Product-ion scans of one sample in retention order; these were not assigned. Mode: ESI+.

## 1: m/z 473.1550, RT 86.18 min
DOMINANT (above 50% of base peak)	237.0078,417.1944
INTERMEDIATE (10-50%)	413.2322,455.3594
MINOR (below 10%)	194.9286,385.2308,388.1160,391.0716,454.3573,456.3476

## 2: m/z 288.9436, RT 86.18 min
DOMINANT (above 50% of base peak)	104.9918,106.0857
INTERMEDIATE (10-50%)	172.9708,174.9138,227.2001
MINOR (below 10%)	228.2052,271.1684

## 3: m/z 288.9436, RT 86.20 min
DOMINANT (above 50% of base peak)	104.9271,106.0255,271.1736
INTERMEDIATE (10-50%)	88.0385,228.9201,231.0128,245.2791,246.0463,270.2526,272.1617

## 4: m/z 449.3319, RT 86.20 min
DOMINANT (above 50% of base peak)	224.9764,266.9854,431.3953
INTERMEDIATE (10-50%)	101.8665,118.8728,121.0494,280.0950

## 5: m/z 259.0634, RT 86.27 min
DOMINANT (above 50% of base peak)	216.9692,241.1443
INTERMEDIATE (10-50%)	156.9103,177.0611,199.1349,203.2154,213.1668,215.1512,240.1543,242.1358

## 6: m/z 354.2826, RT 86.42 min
DOMINANT (above 50% of base peak)	102.9465,175.0175
INTERMEDIATE (10-50%)	336.1857,337.1914
MINOR (below 10%)	294.1908

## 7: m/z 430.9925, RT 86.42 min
DOMINANT (above 50% of base peak)	98.9836,104.9918,311.2938
INTERMEDIATE (10-50%)	208.9527,210.9493,312.2969
MINOR (below 10%)	184.9837,320.9157,342.0196,343.0159

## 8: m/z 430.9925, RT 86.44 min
DOMINANT (above 50% of base peak)	311.3262,320.9428,348.9663,413.3282
INTERMEDIATE (10-50%)	312.2858,318.9474,343.1467,371.0634,373.2467,412.3634

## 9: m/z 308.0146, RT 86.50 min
DOMINANT (above 50% of base peak)	266.9448,290.1854,291.2657
INTERMEDIATE (10-50%)	247.1431,248.0846,250.1299,251.2126,265.8822,272.2530,289.2125

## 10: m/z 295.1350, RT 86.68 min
DOMINANT (above 50% of base peak)	179.0266,207.0988
INTERMEDIATE (10-50%)	123.0797,138.0004,161.9994,178.9717,235.1286,237.1085,277.1324,277.2097

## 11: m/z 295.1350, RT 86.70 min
DOMINANT (above 50% of base peak)	277.0860
INTERMEDIATE (10-50%)	179.0619,235.1380,237.0156,259.2491,278.1367
MINOR (below 10%)	137.0585,207.1190,221.1045,252.9975

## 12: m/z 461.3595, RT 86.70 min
DOMINANT (above 50% of base peak)	149.0228
INTERMEDIATE (10-50%)	222.9767,255.1186,401.2527
MINOR (below 10%)	131.9775,140.1853,217.8347,226.8876,307.8216,443.3541

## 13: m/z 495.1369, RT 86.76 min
DOMINANT (above 50% of base peak)	259.0642,439.2021
INTERMEDIATE (10-50%)	383.1398
MINOR (below 10%)	327.0772

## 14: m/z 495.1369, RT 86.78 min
DOMINANT (above 50% of base peak)	258.9956,439.1777
INTERMEDIATE (10-50%)	477.3624
MINOR (below 10%)	383.1010,413.2987,435.3275,436.9076,476.3311

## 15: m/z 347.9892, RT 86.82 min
DOMINANT (above 50% of base peak)	331.2557
INTERMEDIATE (10-50%)	195.1384,261.1344,267.0599,289.1378,291.2148,332.3674,340.2798
MINOR (below 10%)	186.9367,277.1918

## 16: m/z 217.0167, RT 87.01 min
DOMINANT (above 50% of base peak)	157.0580,173.0380,199.1543
INTERMEDIATE (10-50%)	115.0149,155.1089,161.0840,175.0773
MINOR (below 10%)	134.9790,158.1076,174.1474

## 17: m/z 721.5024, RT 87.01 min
DOMINANT (above 50% of base peak)	184.0727
INTERMEDIATE (10-50%)	185.0765,400.9956
MINOR (below 10%)	199.9746,205.1100,278.8635,354.2628,630.7656,661.7444,681.7550

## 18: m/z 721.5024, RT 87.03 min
DOMINANT (above 50% of base peak)	661.4155,703.7850
INTERMEDIATE (10-50%)	184.0388,636.9661,662.1813,663.4117,664.4504,685.6720,703.0969,704.7383

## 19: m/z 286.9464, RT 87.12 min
DOMINANT (above 50% of base peak)	104.9918
INTERMEDIATE (10-50%)	177.0670

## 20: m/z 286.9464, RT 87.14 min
DOMINANT (above 50% of base peak)	104.9377
INTERMEDIATE (10-50%)	177.1203,204.9814,213.1934,227.1299,228.9642,245.1404,268.1909,269.1888
MINOR (below 10%)	250.9861

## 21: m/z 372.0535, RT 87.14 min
DOMINANT (above 50% of base peak)	228.9007
INTERMEDIATE (10-50%)	315.0101
MINOR (below 10%)	104.9917

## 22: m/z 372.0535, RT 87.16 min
DOMINANT (above 50% of base peak)	313.9433
INTERMEDIATE (10-50%)	354.3131
MINOR (below 10%)	283.2125,287.0370,289.9556,290.9738,312.1870,313.1431,315.0424,355.2679

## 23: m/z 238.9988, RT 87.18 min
DOMINANT (above 50% of base peak)	116.9676,196.0390
INTERMEDIATE (10-50%)	117.9709,138.0001,179.0264,195.0356,197.0402,238.9994
MINOR (below 10%)	161.9997,180.9945

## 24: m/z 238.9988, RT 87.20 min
DOMINANT (above 50% of base peak)	195.0020,195.9658
INTERMEDIATE (10-50%)	178.9943,196.9672,221.1456
MINOR (below 10%)	182.1091,222.1259

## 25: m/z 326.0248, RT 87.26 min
DOMINANT (above 50% of base peak)	266.0124
INTERMEDIATE (10-50%)	265.1046,267.0138,307.2230,308.2671,309.2575
MINOR (below 10%)	240.8613,244.0649,263.1909,284.1281

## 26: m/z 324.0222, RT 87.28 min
DOMINANT (above 50% of base peak)	264.0079,264.9601,306.2147
INTERMEDIATE (10-50%)	179.0833,235.0782,238.9158,263.1487,266.0922,305.1933,307.2024

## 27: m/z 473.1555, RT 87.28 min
DOMINANT (above 50% of base peak)	195.0354,417.2174
INTERMEDIATE (10-50%)	104.9915,237.0822,361.1562
MINOR (below 10%)	103.0746,116.9671,208.8322,255.1199,296.9423

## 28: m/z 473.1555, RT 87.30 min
DOMINANT (above 50% of base peak)	236.9811,417.1762
INTERMEDIATE (10-50%)	391.0078,413.1894,415.0486,455.3412,456.2480
MINOR (below 10%)	195.0008,388.2558,412.2348

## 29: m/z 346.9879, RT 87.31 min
DOMINANT (above 50% of base peak)	104.9918
INTERMEDIATE (10-50%)	101.8818,123.0797,128.0855,133.0913,158.9727,286.9793,318.1177,318.1691,339.1468

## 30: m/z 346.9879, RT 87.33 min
DOMINANT (above 50% of base peak)	329.2378
INTERMEDIATE (10-50%)	165.0879,187.1249,259.2201,262.1141,264.9999,287.1765,289.1889,319.3784,330.2677

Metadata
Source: Homo sapiens
Mass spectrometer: LTQ Orbitrap Velos
Time: 3 hours
Material: Calu-3 2B4 cells
Method: lipidomics, positive mode
Treatment: MERS-CoV delta16 mutant infection
Title: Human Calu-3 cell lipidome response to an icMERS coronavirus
